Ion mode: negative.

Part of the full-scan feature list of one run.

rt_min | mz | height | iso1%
14.67 | 199.801 | 1.2e1 | -
14.67 | 684.512 | 9.1e0 | -
14.70 | 137.004 | 1.4e1 | -
14.71 | 263.164 | 4.8e1 | -
14.71 | 197.811 | 1.9e1 | -
14.71 | 112.985 | 1.5e1 | -
14.71 | 160.844 | 1.5e1 | -
14.71 | 195.807 | 1.4e1 | -
14.71 | 437.340 | 1.1e1 | -
14.71 | 482.331 | 6.1e0 | -
14.71 | 325.183 | 3.8e1 | -
14.71 | 136.886 | 3.0e1 | -
14.71 | 294.180 | 1.1e1 | -
14.71 | 144.920 | 9.2e0 | -
14.72 | 114.933 | 1.3e1 | -
14.72 | 494.118 | 9.1e0 | -
14.73 | 326.755 | 7.1e0 | -
14.75 | 720.495 | 8.1e0 | -
14.77 | 136.883 | 3.4e1 | -
14.77 | 113.922 | 8.1e0 | -
14.78 | 901.676 | 2.1e1 | -
14.78 | 200.856 | 1.9e1 | -
14.78 | 153.869 | 6.1e0 | -
14.79 | 210.821 | 1.1e1 | -
14.79 | 316.711 | 1.0e1 | -
14.80 | 174.827 | 4.4e1 | -
14.80 | 161.868 | 1.6e1 | -
14.80 | 120.903 | 8.9e0 | -
14.80 | 925.173 | 5.6e0 | -
14.81 | 655.415 | 2.3e1 | -
14.82 | 314.723 | 1.3e1 | -
14.82 | 101.931 | 1.2e1 | -
14.82 | 118.897 | 1.3e1 | -
14.84 | 136.893 | 2.9e1 | -
14.84 | 451.318 | 2.3e1 | -
14.84 | 138.870 | 1.9e1 | -
14.85 | 208.825 | 1.9e1 | -
14.85 | 264.165 | 7.1e0 | -
14.86 | 485.275 | 3.8e1 | -
14.86 | 176.824 | 1.3e1 | -
14.87 | 467.305 | 1.7e1 | -
14.87 | 234.817 | 1.4e1 | -
14.87 | 197.806 | 2.2e1 | -
14.87 | 887.682 | 2.1e1 | -
14.87 | 127.873 | 7.2e0 | -
14.88 | 263.162 | 5.4e1 | -
14.88 | 465.345 | 2.6e1 | -
14.88 | 125.929 | 1.8e1 | -
14.88 | 316.739 | 1.3e1 | -
14.89 | 195.811 | 2.3e1 | -
14.89 | 308.741 | 1.0e1 | -
14.90 | 901.668 | 1.8e1 | -
14.91 | 118.899 | 2.1e1 | -
14.92 | 162.840 | 1.8e1 | -
14.93 | 467.314 | 2.1e1 | -
14.93 | 293.176 | 4.6e1 | -
14.94 | 117.926 | 4.8e1 | -
14.94 | 494.105 | 1.9e1 | -
14.94 | 466.340 | 1.1e1 | -
14.94 | 471.331 | 1.0e1 | -
14.94 | 137.008 | 8.1e0 | -
14.95 | 713.489 | 1.2e1 | -
14.95 | 120.901 | 9.1e0 | -
14.96 | 197.804 | 2.9e1 | -
14.96 | 160.843 | 2.1e1 | -
14.96 | 161.870 | 1.4e1 | -
14.96 | 397.220 | 1.0e1 | -
14.97 | 138.871 | 1.5e1 | -
14.97 | 184.858 | 1.3e1 | -
14.99 | 572.416 | 1.8e1 | -
14.99 | 164.842 | 1.3e1 | -
14.99 | 714.158 | 1.0e1 | -
15.00 | 162.840 | 2.2e1 | -
15.01 | 199.848 | 4.0e1 | -
15.01 | 200.855 | 3.4e1 | -
15.01 | 451.317 | 2.4e1 | -
15.01 | 118.926 | 1.1e1 | -
15.01 | 339.199 | 1.0e1 | -
15.02 | 135.895 | 1.2e1 | -
15.03 | 293.180 | 4.8e1 | -
15.04 | 485.285 | 4.3e1 | -
15.04 | 264.160 | 1.0e1 | -
15.04 | 183.854 | 9.9e0 | -
15.04 | 325.187 | 2.9e1 | -
15.05 | 118.929 | 2.2e1 | -
15.05 | 144.923 | 1.9e1 | -
15.06 | 901.670 | 3.5e1 | -
15.06 | 101.931 | 2.3e1 | -
15.06 | 176.828 | 1.5e1 | -
15.07 | 199.850 | 4.9e1 | -
15.07 | 163.860 | 1.3e1 | -
15.08 | 888.675 | 2.4e1 | -
15.08 | 199.799 | 1.4e1 | -
15.09 | 325.179 | 3.7e1 | -
15.09 | 406.267 | 2.7e1 | -
15.09 | 308.741 | 2.3e1 | -
15.09 | 572.420 | 1.3e1 | -
15.09 | 197.811 | 3.1e1 | -
15.09 | 160.841 | 2.1e1 | -
15.10 | 669.488 | 2.6e1 | -
15.10 | 102.931 | 9.9e0 | -
15.11 | 642.407 | 1.0e1 | -
15.11 | 839.351 | 9.0e0 | -
15.12 | 397.237 | 1.4e1 | -
15.13 | 134.894 | 6.2e1 | -
15.13 | 120.899 | 1.1e1 | -
15.13 | 600.443 | 1.0e1 | -
15.14 | 200.856 | 3.8e1 | -
15.14 | 494.092 | 2.4e1 | -
15.15 | 465.333 | 3.3e1 | -
15.15 | 132.865 | 1.1e1 | -
15.15 | 153.874 | 6.5e0 | -
15.15 | 683.504 | 2.8e1 | -
15.15 | 451.331 | 2.6e1 | -
15.15 | 118.900 | 1.3e1 | -
15.16 | 164.836 | 1.2e1 | -
15.16 | 189.851 | 8.1e0 | -
15.17 | 325.186 | 3.3e1 | -
15.17 | 162.837 | 2.1e1 | -
15.17 | 642.421 | 1.5e1 | -
15.18 | 293.176 | 6.0e1 | -
15.18 | 406.272 | 2.4e1 | -
15.18 | 199.803 | 2.1e1 | -
15.18 | 219.837 | 1.2e1 | -
15.18 | 138.869 | 1.1e1 | -
15.19 | 669.474 | 2.4e1 | 67
15.20 | 174.829 | 3.0e1 | -
15.20 | 903.707 | 2.1e1 | -
15.20 | 485.277 | 4.5e1 | -
15.20 | 216.853 | 2.9e1 | -
15.20 | 481.329 | 2.9e1 | -
15.20 | 210.819 | 2.2e1 | -
15.20 | 160.838 | 1.5e1 | -
15.21 | 637.134 | 1.2e1 | -
15.22 | 195.808 | 3.0e1 | -
15.22 | 713.507 | 2.5e1 | -
15.22 | 308.744 | 2.3e1 | -
15.22 | 184.863 | 1.6e1 | -
15.22 | 135.895 | 1.2e1 | -
15.23 | 200.852 | 4.6e1 | -
15.23 | 641.413 | 2.2e1 | -
15.24 | 114.935 | 2.9e1 | -
15.24 | 101.930 | 2.3e1 | -
15.24 | 144.921 | 1.9e1 | -
15.24 | 127.869 | 1.4e1 | -
15.26 | 263.162 | 5.9e1 | -
15.26 | 325.178 | 2.9e1 | -
15.26 | 713.159 | 2.5e1 | -
15.26 | 274.782 | 2.0e1 | -
15.26 | 904.671 | 1.8e1 | -
15.26 | 406.263 | 2.7e1 | -
15.26 | 374.706 | 1.1e1 | -
15.27 | 406.271 | 3.0e1 | -
15.27 | 125.928 | 2.9e1 | -
15.27 | 641.433 | 2.8e1 | -
15.27 | 114.931 | 2.3e1 | -
15.27 | 711.553 | 1.5e1 | -
15.28 | 117.926 | 6.0e1 | -
15.28 | 216.850 | 3.1e1 | -
15.28 | 314.733 | 1.9e1 | -
15.28 | 383.711 | 6.1e0 | -
15.29 | 195.813 | 2.3e1 | -
15.30 | 467.318 | 2.9e1 | -
15.31 | 200.853 | 4.9e1 | -
15.31 | 887.691 | 3.9e1 | -
15.31 | 713.183 | 2.1e1 | -
15.31 | 169.880 | 9.1e0 | -
15.31 | 168.835 | 3.8e1 | -
15.32 | 901.684 | 4.8e1 | -
15.32 | 199.794 | 1.2e1 | -
15.33 | 569.403 | 2.5e1 | -
15.33 | 101.930 | 2.3e1 | -
15.33 | 113.925 | 2.3e1 | -
15.33 | 125.872 | 1.2e1 | -
15.34 | 713.506 | 2.5e1 | -
15.34 | 496.097 | 1.6e1 | -
15.36 | 669.490 | 3.6e1 | 64
15.36 | 118.926 | 2.0e1 | -
15.37 | 406.272 | 2.9e1 | -
15.37 | 493.358 | 1.4e1 | -
15.37 | 457.306 | 4.4e1 | -
15.37 | 451.327 | 3.8e1 | -
15.37 | 210.822 | 1.9e1 | -
15.38 | 170.832 | 5.7e1 | -
15.38 | 903.673 | 3.2e1 | -
15.38 | 888.696 | 3.0e1 | -
15.38 | 125.924 | 3.0e1 | -
15.38 | 216.848 | 2.9e1 | -
15.38 | 144.920 | 2.6e1 | -
15.38 | 923.687 | 1.0e1 | -
15.39 | 134.895 | 6.1e1 | -
15.39 | 136.890 | 3.9e1 | -
15.40 | 183.851 | 1.4e1 | -
15.40 | 925.208 | 1.3e1 | -
15.41 | 457.316 | 4.1e1 | -
15.41 | 406.266 | 3.5e1 | -
15.42 | 293.179 | 5.9e1 | -
15.42 | 168.834 | 4.3e1 | -
15.42 | 481.329 | 3.2e1 | -
15.43 | 127.870 | 1.1e1 | -
15.44 | 197.804 | 3.1e1 | -
15.44 | 114.932 | 2.9e1 | -
15.44 | 208.827 | 2.8e1 | -
15.44 | 308.754 | 2.0e1 | -
15.44 | 700.509 | 1.9e1 | -
15.45 | 698.449 | 1.3e1 | -
15.46 | 201.856 | 1.7e1 | -
15.48 | 479.374 | 3.5e1 | -
15.48 | 465.326 | 3.4e1 | -
15.48 | 493.372 | 1.3e1 | -
15.48 | 241.788 | 1.0e1 | -
15.48 | 823.409 | 1.0e1 | -
15.48 | 174.866 | 9.0e0 | -
15.49 | 925.221 | 2.1e1 | -
15.49 | 685.520 | 2.0e1 | -
15.49 | 219.837 | 1.4e1 | -
15.50 | 713.180 | 2.8e1 | -
15.50 | 713.493 | 1.7e1 | -
15.51 | 903.683 | 4.5e1 | 43
15.51 | 136.892 | 3.4e1 | -
15.51 | 437.337 | 1.6e1 | -
15.52 | 199.800 | 1.9e1 | -
15.52 | 909.739 | 1.4e1 | -
15.53 | 453.321 | 2.3e1 | -
15.54 | 199.848 | 5.2e1 | -
15.54 | 195.807 | 4.3e1 | -
15.54 | 208.821 | 2.8e1 | -
15.54 | 274.779 | 1.4e1 | -
15.55 | 831.617 | 2.0e1 | -
15.55 | 1063.779 | 1.1e1 | -
15.56 | 118.922 | 2.0e1 | -
15.56 | 134.865 | 1.8e1 | -
15.56 | 135.896 | 1.5e1 | -
15.57 | 164.832 | 1.9e1 | -
15.58 | 101.930 | 3.2e1 | -
15.59 | 199.845 | 5.4e1 | -
15.59 | 496.110 | 2.2e1 | -
15.59 | 174.832 | 1.5e1 | -
15.59 | 102.928 | 1.1e1 | -
15.59 | 170.834 | 3.9e1 | -
15.59 | 164.840 | 2.2e1 | -
15.59 | 573.425 | 2.0e1 | -
15.59 | 218.820 | 1.2e1 | -
15.59 | 910.748 | 8.1e0 | -
15.60 | 495.316 | 3.2e1 | -
15.60 | 114.933 | 2.9e1 | -
15.60 | 572.434 | 2.6e1 | -
15.60 | 184.858 | 1.4e1 | -
15.60 | 341.716 | 9.1e0 | -
15.60 | 565.440 | 7.1e0 | -
15.61 | 195.812 | 3.7e1 | -
15.61 | 697.495 | 3.3e1 | -
15.61 | 113.926 | 2.5e1 | -
15.61 | 308.744 | 2.0e1 | -
15.62 | 485.289 | 4.2e1 | -
15.62 | 888.706 | 3.3e1 | 62
15.62 | 201.853 | 2.1e1 | -
15.62 | 482.335 | 1.9e1 | -
15.62 | 125.873 | 1.3e1 | -
15.63 | 293.176 | 6.3e1 | -
15.64 | 136.893 | 4.3e1 | -
15.64 | 125.926 | 2.9e1 | -
15.64 | 208.824 | 2.6e1 | -
15.64 | 727.492 | 1.7e1 | -
15.64 | 481.316 | 3.3e1 | -
15.64 | 125.928 | 2.8e1 | -
15.64 | 144.923 | 2.5e1 | -
15.64 | 667.526 | 1.9e1 | -
15.65 | 168.835 | 2.6e1 | -
15.65 | 569.408 | 1.8e1 | -
15.65 | 859.653 | 8.1e0 | -
15.66 | 199.849 | 5.6e1 | -
15.67 | 685.492 | 2.8e1 | -
15.67 | 118.901 | 2.3e1 | -
15.67 | 164.836 | 1.6e1 | -
15.67 | 916.713 | 1.5e1 | -
15.67 | 832.610 | 1.2e1 | -
15.67 | 1028.551 | 1.1e1 | -
15.68 | 925.213 | 2.1e1 | -
15.68 | 917.687 | 1.6e1 | -
15.68 | 491.386 | 1.0e1 | -
15.69 | 136.887 | 3.7e1 | -
15.69 | 117.926 | 6.2e1 | -
15.69 | 101.931 | 2.9e1 | -
15.69 | 457.315 | 2.1e1 | -
15.69 | 889.684 | 2.0e1 | -
15.70 | 628.441 | 2.8e1 | -
15.70 | 486.279 | 1.4e1 | -
15.70 | 125.874 | 1.1e1 | -
15.71 | 112.986 | 4.3e1 | -
15.71 | 465.327 | 4.1e1 | -
15.71 | 714.196 | 1.4e1 | -
15.72 | 200.854 | 6.0e1 | -
15.72 | 888.681 | 4.8e1 | -
15.72 | 831.627 | 2.1e1 | -
15.73 | 481.327 | 4.6e1 | -
15.73 | 1049.786 | 2.3e1 | -
15.73 | 135.899 | 1.6e1 | -
15.75 | 451.329 | 4.6e1 | -
15.75 | 199.800 | 3.3e1 | -
15.75 | 123.902 | 1.1e1 | -
15.75 | 486.344 | 1.0e1 | -
15.75 | 667.503 | 1.9e1 | -
15.75 | 832.620 | 1.9e1 | -
15.76 | 495.321 | 4.2e1 | -
15.77 | 308.748 | 1.7e1 | -
15.78 | 219.845 | 3.1e1 | -
15.78 | 170.832 | 2.6e1 | -
15.78 | 210.822 | 1.4e1 | -
15.79 | 199.848 | 5.8e1 | -
15.79 | 509.325 | 4.6e1 | -
15.79 | 294.185 | 1.2e1 | -
15.80 | 162.841 | 6.1e1 | -
15.80 | 168.835 | 2.7e1 | -
15.80 | 144.918 | 2.7e1 | -
15.80 | 325.172 | 1.9e1 | -
15.80 | 118.927 | 1.8e1 | -
15.80 | 1135.791 | 1.3e1 | -
15.80 | 1117.785 | 6.6e0 | -
15.80 | 113.927 | 2.5e1 | -
15.80 | 957.653 | 1.1e1 | -
15.81 | 613.403 | 3.5e1 | -
15.81 | 1049.771 | 2.5e1 | -
15.81 | 739.480 | 2.1e1 | -
15.82 | 136.891 | 6.0e1 | -
15.82 | 888.674 | 4.8e1 | -
15.82 | 496.089 | 3.7e1 | -
15.82 | 144.922 | 3.0e1 | -
15.82 | 699.494 | 2.8e1 | -
15.82 | 915.672 | 2.0e1 | -
15.82 | 657.419 | 1.9e1 | -
15.83 | 485.280 | 5.7e1 | -
15.83 | 627.430 | 4.2e1 | -
15.83 | 406.273 | 3.5e1 | -
15.83 | 357.160 | 2.9e1 | -
15.83 | 395.256 | 2.5e1 | -
15.83 | 439.327 | 2.4e1 | -
15.83 | 127.874 | 1.3e1 | -
15.84 | 355.158 | 5.5e1 | -
15.84 | 465.338 | 5.3e1 | -
15.84 | 904.696 | 3.6e1 | -
15.84 | 357.154 | 2.6e1 | -
15.84 | 255.229 | 2.1e1 | -
15.84 | 374.124 | 1.9e1 | -
15.85 | 234.819 | 2.8e1 | -
15.85 | 127.869 | 1.3e1 | -
15.86 | 164.836 | 2.7e1 | -
15.86 | 425.260 | 1.4e1 | -
15.87 | 219.842 | 4.4e1 | -
15.87 | 705.471 | 1.4e1 | -
15.88 | 199.805 | 5.2e1 | -
15.88 | 572.424 | 5.0e1 | -
15.88 | 845.607 | 4.8e1 | -
15.88 | 321.215 | 2.2e1 | -
15.88 | 926.226 | 1.9e1 | -
15.88 | 698.467 | 1.6e1 | -
15.89 | 406.265 | 3.2e1 | -
15.90 | 889.700 | 2.1e1 | -
15.90 | 700.502 | 1.7e1 | -
15.91 | 702.510 | 3.0e1 | -
15.91 | 118.900 | 1.5e1 | -
15.91 | 102.938 | 1.2e1 | -
15.92 | 454.340 | 3.1e1 | -
15.92 | 172.828 | 1.1e1 | -
15.93 | 817.595 | 1.4e1 | -
15.94 | 499.359 | 1.5e1 | -
15.95 | 308.746 | 1.2e1 | -
15.96 | 451.328 | 6.3e1 | -
15.96 | 888.687 | 5.6e1 | -
15.96 | 925.220 | 2.0e1 | -
15.96 | 452.317 | 1.7e1 | -
15.97 | 406.270 | 3.6e1 | -
15.97 | 711.514 | 2.7e1 | -
15.97 | 599.428 | 2.0e1 | -
15.98 | 904.674 | 3.7e1 | 51
15.98 | 201.849 | 2.5e1 | -
15.98 | 909.718 | 2.3e1 | -
15.98 | 135.897 | 1.9e1 | -
15.99 | 656.501 | 5.3e1 | -
15.99 | 469.321 | 3.8e1 | -
16.00 | 699.507 | 3.1e1 | -
16.00 | 234.819 | 3.0e1 | -
16.00 | 132.866 | 1.6e1 | -
16.00 | 1135.824 | 1.6e1 | -
16.00 | 184.868 | 1.3e1 | -
16.00 | 790.210 | 7.3e0 | -
16.01 | 219.839 | 3.9e1 | -
16.01 | 113.924 | 3.0e1 | -
16.01 | 1026.544 | 2.6e1 | -
16.02 | 465.336 | 5.7e1 | 45
16.02 | 172.825 | 1.2e1 | -
16.02 | 118.929 | 1.1e1 | -
16.02 | 395.285 | 4.8e1 | -
16.02 | 293.176 | 3.8e1 | -
16.02 | 437.335 | 3.6e1 | -
16.02 | 486.287 | 2.2e1 | -
16.02 | 805.622 | 1.9e1 | -
16.02 | 114.932 | 1.8e1 | -
16.02 | 1028.543 | 1.7e1 | -
16.02 | 127.875 | 1.7e1 | -
